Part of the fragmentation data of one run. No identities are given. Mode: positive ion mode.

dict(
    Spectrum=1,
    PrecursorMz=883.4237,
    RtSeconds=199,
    mass=[126.054, 195.111, 219.110, 316.163, 374.156, 413.210, 471.208, 472.212, 568.263, 569.267, 665.312, 666.317, 667.301, 883.418],
    height=[50, 73, 65, 41, 91, 57, 375, 95, 284, 105, 1000, 302, 71, 47]
)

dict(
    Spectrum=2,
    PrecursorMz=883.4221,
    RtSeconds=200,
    mass=[126.055, 195.115, 219.115, 374.156, 413.219, 471.208, 472.209, 510.266, 568.259, 569.268, 665.317, 666.317, 667.328, 883.429],
    height=[41, 64, 44, 87, 47, 349, 95, 36, 269, 115, 1000, 327, 76, 68]
)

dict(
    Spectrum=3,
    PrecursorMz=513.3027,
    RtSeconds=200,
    mass=[116.071, 126.020, 135.080, 171.113, 196.061, 199.177, 200.183, 208.060, 227.146, 227.173, 240.136, 270.108, 284.194, 353.210],
    height=[598, 336, 199, 195, 470, 1000, 211, 296, 246, 660, 267, 191, 340, 195]
)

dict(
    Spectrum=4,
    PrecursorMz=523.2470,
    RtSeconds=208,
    mass=[175.113, 216.123, 279.132, 329.208, 362.202, 380.221, 381.223, 398.230, 399.239, 487.230, 505.235, 506.238, 507.238, 523.250],
    height=[69, 69, 105, 137, 90, 804, 225, 604, 175, 294, 1000, 326, 139, 958]
)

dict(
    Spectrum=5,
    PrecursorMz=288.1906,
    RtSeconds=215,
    mass=[119.083, 129.102, 143.086, 144.105, 151.070, 158.100, 171.117, 197.124, 201.128, 208.115, 268.161, 270.164, 286.179, 288.192],
    height=[89, 122, 69, 74, 84, 98, 80, 74, 102, 69, 98, 88, 1000, 301]
)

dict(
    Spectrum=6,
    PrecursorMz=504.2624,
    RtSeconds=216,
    mass=[126.021, 143.083, 183.116, 185.131, 199.147, 200.153, 208.063, 211.145, 236.058, 264.089, 307.206, 325.207, 326.221, 450.227],
    height=[124, 162, 151, 217, 1000, 243, 167, 144, 362, 113, 174, 416, 151, 138]
)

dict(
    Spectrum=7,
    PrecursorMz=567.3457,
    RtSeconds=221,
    mass=[119.085, 148.002, 175.075, 184.069, 245.184, 441.222, 515.242, 532.208, 548.203, 549.339, 550.238, 565.259, 565.310, 567.343],
    height=[71, 94, 53, 129, 125, 52, 46, 56, 53, 52, 84, 54, 79, 1000]
)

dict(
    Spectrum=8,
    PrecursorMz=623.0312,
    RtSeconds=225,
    mass=[289.943, 331.951, 351.960, 393.969, 413.978, 415.972, 455.988, 475.993, 477.986, 478.986, 540.005, 541.008, 558.017, 623.032],
    height=[78, 108, 101, 191, 138, 130, 159, 204, 383, 57, 1000, 119, 350, 982]
)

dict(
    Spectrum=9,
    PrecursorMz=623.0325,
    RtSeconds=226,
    mass=[331.953, 351.957, 393.968, 413.976, 415.973, 455.986, 457.985, 475.993, 477.987, 538.267, 540.005, 541.008, 558.016, 623.033],
    height=[103, 78, 215, 132, 113, 183, 69, 224, 364, 68, 1000, 104, 297, 894]
)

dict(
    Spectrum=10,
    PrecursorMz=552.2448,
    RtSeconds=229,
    mass=[427.248, 516.229, 517.230, 518.228, 520.251, 532.218, 534.236, 535.241, 536.242, 537.236, 549.303, 550.233, 550.301, 552.247],
    height=[27, 59, 23, 52, 32, 29, 168, 79, 99, 27, 62, 42, 44, 1000]
)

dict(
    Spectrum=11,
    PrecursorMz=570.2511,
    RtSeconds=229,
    mass=[184.073, 484.241, 516.197, 520.253, 532.216, 533.198, 534.217, 536.242, 538.264, 550.229, 552.246, 553.243, 554.246, 568.228],
    height=[547, 93, 118, 123, 113, 97, 149, 120, 124, 268, 257, 152, 229, 1000]
)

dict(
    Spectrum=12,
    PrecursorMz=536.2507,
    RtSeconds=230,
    mass=[126.021, 148.003, 462.268, 484.235, 485.241, 500.217, 502.247, 503.250, 518.233, 520.257, 521.258, 522.256, 534.235, 536.247],
    height=[44, 80, 83, 254, 87, 56, 278, 89, 106, 1000, 349, 100, 154, 158]
)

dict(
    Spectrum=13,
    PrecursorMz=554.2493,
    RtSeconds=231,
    mass=[484.226, 500.223, 502.239, 516.214, 518.232, 519.236, 520.250, 534.227, 535.240, 536.241, 537.245, 538.254, 552.247, 554.247],
    height=[40, 96, 38, 47, 217, 84, 98, 116, 56, 329, 108, 89, 359, 1000]
)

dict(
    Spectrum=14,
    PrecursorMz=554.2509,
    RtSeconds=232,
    mass=[482.220, 484.233, 500.230, 516.223, 518.238, 519.238, 520.248, 534.238, 535.224, 536.242, 537.247, 538.259, 552.243, 554.250],
    height=[59, 60, 109, 59, 293, 127, 135, 128, 63, 402, 161, 162, 324, 1000]
)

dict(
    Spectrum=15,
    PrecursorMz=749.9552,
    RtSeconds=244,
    mass=[126.021, 201.164, 208.064, 215.178, 339.268, 464.282, 465.284, 466.283, 467.285, 482.292, 483.294, 484.289, 500.301],
    height=[14, 23, 19, 12, 38, 1000, 295, 89, 17, 118, 35, 12, 19]
)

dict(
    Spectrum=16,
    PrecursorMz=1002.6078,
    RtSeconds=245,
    mass=[201.163, 208.063, 339.267, 464.281, 465.285, 466.283, 467.284, 482.291, 483.295, 484.292, 500.302, 501.305, 999.603, 1000.605],
    height=[15, 14, 30, 1000, 404, 117, 21, 190, 60, 18, 42, 13, 19, 13]
)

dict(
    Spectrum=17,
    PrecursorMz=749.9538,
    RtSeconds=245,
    mass=[126.021, 201.162, 208.064, 215.178, 339.267, 464.281, 465.284, 466.282, 467.282, 482.291, 483.297, 484.297, 500.303],
    height=[14, 17, 20, 15, 38, 1000, 302, 87, 20, 126, 38, 11, 19]
)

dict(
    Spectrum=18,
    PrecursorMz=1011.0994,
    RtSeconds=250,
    mass=[462.265, 464.281, 465.280, 466.286, 480.274, 482.293, 483.295, 484.298, 500.302, 504.275, 522.284, 523.289, 524.284, 999.599],
    height=[62, 1000, 327, 92, 55, 392, 114, 47, 152, 86, 728, 231, 64, 94]
)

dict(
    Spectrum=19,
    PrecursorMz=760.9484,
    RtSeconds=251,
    mass=[208.065, 339.268, 464.280, 465.281, 466.277, 482.296, 483.291, 486.262, 487.271, 504.273, 505.279, 522.287, 523.288, 524.290],
    height=[35, 34, 1000, 260, 96, 102, 36, 177, 59, 220, 83, 519, 165, 70]
)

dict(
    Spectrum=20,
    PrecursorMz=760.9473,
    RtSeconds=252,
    mass=[148.005, 339.261, 464.282, 465.289, 466.282, 482.298, 486.268, 487.268, 504.275, 505.272, 506.276, 522.282, 523.293, 524.288],
    height=[28, 37, 1000, 254, 128, 103, 188, 46, 218, 70, 28, 495, 163, 47]
)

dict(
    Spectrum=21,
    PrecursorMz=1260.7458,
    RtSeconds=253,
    mass=[464.280, 465.284, 466.287, 482.292, 483.293, 500.303, 501.306, 522.284, 523.291, 999.605, 1000.611, 1001.606, 1021.589, 1022.589],
    height=[1000, 289, 109, 595, 240, 449, 137, 526, 162, 565, 335, 168, 222, 120]
)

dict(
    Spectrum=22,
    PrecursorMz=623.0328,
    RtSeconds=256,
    mass=[289.941, 331.954, 351.959, 393.970, 413.976, 415.973, 455.988, 475.994, 477.988, 478.990, 540.007, 541.013, 558.018, 623.031],
    height=[67, 110, 77, 209, 166, 144, 187, 233, 410, 63, 1000, 111, 367, 990]
)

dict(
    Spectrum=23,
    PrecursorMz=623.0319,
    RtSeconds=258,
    mass=[289.941, 331.953, 351.961, 393.970, 413.975, 415.974, 455.987, 457.981, 475.992, 477.990, 540.006, 541.008, 558.018, 623.031],
    height=[66, 134, 80, 206, 139, 136, 189, 64, 206, 397, 1000, 116, 319, 948]
)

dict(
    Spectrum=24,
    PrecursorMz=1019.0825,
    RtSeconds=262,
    mass=[464.280, 465.283, 466.283, 482.293, 483.296, 484.294, 500.305, 501.299, 504.278, 522.284, 523.290, 999.610, 1000.601, 1001.539],
    height=[1000, 379, 110, 487, 121, 53, 204, 55, 77, 391, 120, 69, 39, 49]
)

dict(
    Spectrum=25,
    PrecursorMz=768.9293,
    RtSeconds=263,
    mass=[126.016, 175.147, 208.064, 339.266, 464.281, 465.284, 466.272, 467.276, 482.289, 486.263, 502.238, 504.262, 522.292, 523.287],
    height=[37, 28, 28, 67, 1000, 322, 77, 65, 90, 45, 55, 44, 77, 37]
)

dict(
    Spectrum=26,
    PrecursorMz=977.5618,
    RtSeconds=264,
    mass=[126.017, 335.237, 353.248, 354.245, 460.253, 464.158, 464.281, 465.286, 466.283, 478.263, 479.261, 480.262, 482.292, 483.297],
    height=[35, 94, 133, 48, 85, 34, 958, 260, 72, 1000, 291, 116, 98, 44]
)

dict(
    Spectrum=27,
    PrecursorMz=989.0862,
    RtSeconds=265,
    mass=[464.135, 464.281, 465.282, 466.284, 478.168, 478.259, 479.265, 480.264, 482.291, 483.297, 484.286, 500.303, 501.307, 977.568],
    height=[21, 1000, 277, 92, 25, 373, 159, 53, 405, 97, 35, 95, 66, 23]
)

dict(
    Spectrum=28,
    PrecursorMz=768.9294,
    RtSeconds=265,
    mass=[126.021, 201.163, 208.069, 339.263, 464.123, 464.281, 465.285, 466.286, 482.291, 486.248, 500.303, 502.229, 504.274, 522.284],
    height=[31, 41, 33, 59, 25, 1000, 381, 126, 125, 41, 30, 89, 27, 81]
)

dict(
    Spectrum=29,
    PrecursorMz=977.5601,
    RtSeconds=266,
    mass=[335.232, 353.249, 460.254, 464.193, 464.280, 465.284, 466.282, 478.159, 478.262, 479.264, 480.266, 481.253, 482.291, 483.299],
    height=[52, 141, 58, 76, 1000, 310, 99, 38, 992, 247, 123, 42, 112, 73]
)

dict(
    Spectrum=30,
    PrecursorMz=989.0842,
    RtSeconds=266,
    mass=[462.256, 464.184, 464.281, 465.286, 466.280, 467.294, 478.264, 479.262, 480.260, 482.295, 483.299, 484.291, 500.302, 501.318],
    height=[30, 48, 1000, 348, 117, 21, 467, 186, 53, 392, 127, 27, 134, 48]
)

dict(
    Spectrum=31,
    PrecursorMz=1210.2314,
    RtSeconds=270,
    mass=[464.282, 465.281, 466.282, 482.296, 483.292, 484.291, 500.305, 501.310, 502.314, 522.286, 981.588, 999.598, 1000.600, 1001.611],
    height=[1000, 281, 81, 714, 229, 54, 394, 152, 59, 72, 87, 305, 281, 109]
)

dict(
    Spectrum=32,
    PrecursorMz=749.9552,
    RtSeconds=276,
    mass=[126.022, 175.148, 201.163, 208.064, 215.182, 321.257, 339.265, 464.281, 465.285, 466.282, 467.284, 482.292, 483.295, 500.304],
    height=[15, 10, 19, 20, 12, 10, 30, 1000, 313, 90, 19, 119, 36, 18]
)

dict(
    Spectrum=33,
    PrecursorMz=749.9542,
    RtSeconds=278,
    mass=[126.022, 201.162, 208.064, 215.178, 339.264, 464.281, 465.187, 465.285, 466.282, 467.288, 482.293, 483.294, 484.296, 500.306],
    height=[15, 31, 22, 12, 32, 1000, 12, 327, 84, 22, 130, 34, 12, 28]
)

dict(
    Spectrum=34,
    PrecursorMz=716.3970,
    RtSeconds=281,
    mass=[104.106, 184.072, 185.078, 208.063, 258.111, 323.084, 464.279, 465.267, 520.344, 522.324, 538.365, 540.373, 541.364, 716.401],
    height=[260, 1000, 117, 41, 61, 68, 152, 43, 83, 61, 44, 244, 96, 113]
)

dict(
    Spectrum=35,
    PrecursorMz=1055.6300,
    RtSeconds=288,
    mass=[236.061, 321.260, 464.282, 465.286, 466.281, 482.288, 502.297, 503.300, 504.303, 520.307, 521.312, 522.312, 538.317, 539.322],
    height=[66, 40, 393, 116, 36, 44, 870, 292, 100, 1000, 312, 116, 258, 81]
)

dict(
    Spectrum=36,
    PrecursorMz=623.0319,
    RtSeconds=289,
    mass=[289.942, 331.955, 351.960, 393.970, 413.976, 415.973, 455.986, 457.986, 475.992, 477.988, 540.006, 541.010, 558.016, 623.031],
    height=[75, 111, 79, 202, 141, 124, 187, 56, 185, 374, 956, 113, 332, 1000]
)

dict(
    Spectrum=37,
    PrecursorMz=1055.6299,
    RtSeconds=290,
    mass=[236.056, 464.282, 465.286, 482.290, 502.297, 503.302, 504.301, 520.307, 521.312, 522.321, 523.323, 538.319, 539.321, 540.329],
    height=[78, 577, 193, 107, 907, 299, 111, 1000, 336, 288, 60, 265, 104, 89]
)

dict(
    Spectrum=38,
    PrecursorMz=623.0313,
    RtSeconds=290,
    mass=[289.942, 331.954, 351.959, 393.970, 413.977, 415.971, 455.987, 457.982, 475.994, 477.989, 540.005, 541.009, 558.017, 623.032],
    height=[73, 119, 87, 209, 148, 134, 176, 58, 235, 397, 1000, 114, 315, 957]
)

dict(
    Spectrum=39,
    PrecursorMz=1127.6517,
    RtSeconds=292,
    mass=[502.296, 503.301, 504.299, 516.313, 518.292, 520.308, 521.312, 522.314, 536.304, 537.307, 538.317, 539.321, 556.327, 578.313],
    height=[741, 229, 62, 106, 81, 1000, 331, 102, 442, 136, 423, 134, 138, 107]
)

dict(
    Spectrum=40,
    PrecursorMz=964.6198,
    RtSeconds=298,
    mass=[236.055, 321.262, 464.283, 465.281, 502.296, 503.302, 504.304, 520.232, 520.309, 521.312, 522.321, 523.323, 538.317, 540.330],
    height=[150, 111, 151, 70, 1000, 359, 170, 131, 944, 362, 356, 112, 224, 105]
)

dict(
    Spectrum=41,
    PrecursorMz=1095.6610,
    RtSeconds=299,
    mass=[464.285, 502.297, 503.303, 504.308, 520.308, 521.312, 522.324, 523.327, 524.326, 538.317, 539.326, 540.334, 541.338, 562.320],
    height=[29, 384, 117, 81, 424, 136, 1000, 275, 80, 119, 46, 238, 55, 40]
)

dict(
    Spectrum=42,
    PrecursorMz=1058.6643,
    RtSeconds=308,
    mass=[201.163, 356.188, 381.314, 481.298, 504.313, 505.315, 506.328, 507.332, 508.330, 509.329, 524.339, 525.342, 542.351],
    height=[16, 11, 19, 10, 30, 10, 1000, 317, 91, 17, 103, 32, 18]
)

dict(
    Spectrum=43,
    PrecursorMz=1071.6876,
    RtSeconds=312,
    mass=[504.314, 506.328, 507.332, 508.333, 509.334, 524.339, 525.341, 526.339, 527.340, 542.347, 543.356, 544.356, 564.334, 565.341],
    height=[22, 1000, 320, 104, 28, 368, 131, 35, 13, 109, 38, 15, 33, 15]
)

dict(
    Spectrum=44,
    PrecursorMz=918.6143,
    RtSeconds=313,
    mass=[201.164, 215.177, 250.110, 330.174, 344.187, 356.184, 381.314, 424.250, 504.315, 506.328, 507.332, 508.331, 509.334, 524.339],
    height=[26, 18, 13, 19, 15, 21, 39, 14, 26, 1000, 314, 106, 16, 38]
)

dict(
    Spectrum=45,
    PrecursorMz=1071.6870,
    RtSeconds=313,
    mass=[504.314, 506.328, 507.332, 508.330, 509.336, 524.338, 525.345, 526.341, 542.350, 543.354, 544.342, 564.333, 565.338],
    height=[16, 1000, 320, 88, 23, 360, 114, 35, 108, 39, 10, 43, 15]
)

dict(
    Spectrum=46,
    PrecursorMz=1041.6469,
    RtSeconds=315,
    mass=[201.165, 381.316, 464.282, 465.290, 482.293, 504.318, 506.328, 507.332, 508.331, 509.334, 524.342, 525.347, 546.327, 564.335],
    height=[19, 24, 144, 43, 24, 19, 1000, 333, 74, 23, 73, 24, 24, 29]
)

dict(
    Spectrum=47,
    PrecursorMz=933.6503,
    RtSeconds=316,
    mass=[175.148, 201.164, 215.179, 330.176, 344.187, 356.184, 381.311, 382.314, 504.307, 506.329, 507.332, 508.331, 509.334, 524.338],
    height=[16, 27, 24, 22, 15, 19, 30, 15, 25, 1000, 357, 100, 20, 55]
)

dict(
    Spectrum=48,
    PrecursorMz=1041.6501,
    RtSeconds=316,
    mass=[356.187, 381.314, 464.281, 465.286, 482.291, 504.311, 506.329, 507.330, 508.325, 509.332, 524.341, 525.348, 528.311, 546.323],
    height=[17, 18, 141, 42, 17, 21, 1000, 322, 85, 17, 62, 25, 28, 24]
)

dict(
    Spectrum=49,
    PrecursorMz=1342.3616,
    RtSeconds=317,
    mass=[506.329, 507.260, 507.333, 508.331, 524.339, 525.343, 526.343, 542.352, 543.351, 564.334, 565.331, 1083.698, 1084.702, 1085.693],
    height=[1000, 41, 327, 123, 672, 260, 67, 363, 118, 102, 43, 232, 190, 58]
)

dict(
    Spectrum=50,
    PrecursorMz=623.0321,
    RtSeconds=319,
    mass=[289.944, 331.954, 351.957, 393.970, 413.977, 415.975, 455.986, 457.984, 475.993, 477.988, 540.006, 541.008, 558.017, 623.031],
    height=[88, 126, 77, 229, 128, 149, 183, 59, 235, 360, 1000, 113, 340, 984]
)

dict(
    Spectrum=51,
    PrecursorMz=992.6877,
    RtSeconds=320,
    mass=[201.162, 215.179, 250.107, 330.174, 356.188, 381.310, 424.255, 504.316, 506.329, 507.332, 508.330, 509.336, 524.339, 525.341],
    height=[20, 14, 12, 13, 14, 19, 10, 15, 1000, 358, 104, 15, 66, 14]
)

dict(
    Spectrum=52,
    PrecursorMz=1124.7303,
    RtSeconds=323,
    mass=[353.321, 354.326, 371.327, 381.318, 504.307, 506.328, 507.332, 508.327, 509.337, 524.340, 525.343, 546.314, 564.332, 586.317],
    height=[47, 20, 29, 17, 26, 1000, 363, 92, 17, 103, 28, 21, 34, 39]
)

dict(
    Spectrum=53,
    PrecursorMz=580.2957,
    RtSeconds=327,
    mass=[141.019, 148.003, 166.049, 184.074, 215.176, 353.318, 542.316, 543.314, 543.334, 544.281, 546.362, 562.282, 563.285, 580.299],
    height=[102, 479, 129, 70, 74, 117, 330, 74, 93, 120, 82, 180, 81, 1000]
)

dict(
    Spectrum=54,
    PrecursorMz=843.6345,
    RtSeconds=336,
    mass=[157.087, 189.163, 201.163, 215.179, 257.223, 283.241, 341.282, 357.277, 358.281, 397.308, 398.312, 415.318, 416.322, 417.322],
    height=[110, 29, 39, 40, 32, 36, 36, 98, 31, 283, 72, 1000, 297, 38]
)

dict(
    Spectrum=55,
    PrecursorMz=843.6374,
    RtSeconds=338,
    mass=[157.085, 184.074, 189.166, 203.180, 215.178, 255.210, 341.285, 357.276, 358.278, 367.337, 397.313, 398.315, 415.321, 416.325],
    height=[152, 74, 78, 119, 87, 88, 61, 322, 127, 72, 302, 71, 1000, 297]
)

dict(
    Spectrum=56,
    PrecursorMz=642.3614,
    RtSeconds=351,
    mass=[122.059, 140.070, 152.071, 184.072, 188.090, 206.100, 220.036, 294.070, 339.286, 340.291, 540.308, 541.307, 558.318, 559.320],
    height=[84, 106, 112, 53, 392, 100, 150, 111, 1000, 270, 105, 44, 200, 70]
)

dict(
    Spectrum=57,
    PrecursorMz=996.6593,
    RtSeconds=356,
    mass=[104.106, 184.072, 185.076, 313.270, 367.335, 385.346, 464.281, 465.297, 478.327, 479.334, 496.337, 497.342, 498.275, 498.346],
    height=[96, 246, 23, 37, 125, 54, 65, 30, 58, 16, 1000, 286, 17, 46]
)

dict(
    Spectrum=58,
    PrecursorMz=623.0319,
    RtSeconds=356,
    mass=[289.943, 331.954, 351.959, 393.970, 413.977, 415.971, 455.986, 457.983, 475.995, 477.988, 540.006, 541.007, 558.017, 623.033],
    height=[58, 115, 68, 192, 134, 143, 189, 60, 203, 331, 1000, 102, 300, 945]
)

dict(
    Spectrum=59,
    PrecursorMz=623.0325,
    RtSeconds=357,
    mass=[165.091, 331.953, 351.957, 393.972, 413.977, 415.971, 455.986, 457.984, 475.993, 477.991, 540.007, 541.007, 558.018, 623.032],
    height=[151, 109, 91, 240, 139, 124, 193, 73, 206, 361, 1000, 129, 351, 935]
)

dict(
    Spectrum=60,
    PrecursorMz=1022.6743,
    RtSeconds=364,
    mass=[104.105, 184.072, 339.287, 407.330, 425.337, 443.343, 504.288, 504.343, 505.291, 506.292, 522.354, 523.357, 524.303, 524.361],
    height=[123, 281, 33, 60, 49, 27, 25, 74, 105, 33, 1000, 297, 58, 49]
)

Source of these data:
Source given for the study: animalia
Mass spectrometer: maXis
Preparation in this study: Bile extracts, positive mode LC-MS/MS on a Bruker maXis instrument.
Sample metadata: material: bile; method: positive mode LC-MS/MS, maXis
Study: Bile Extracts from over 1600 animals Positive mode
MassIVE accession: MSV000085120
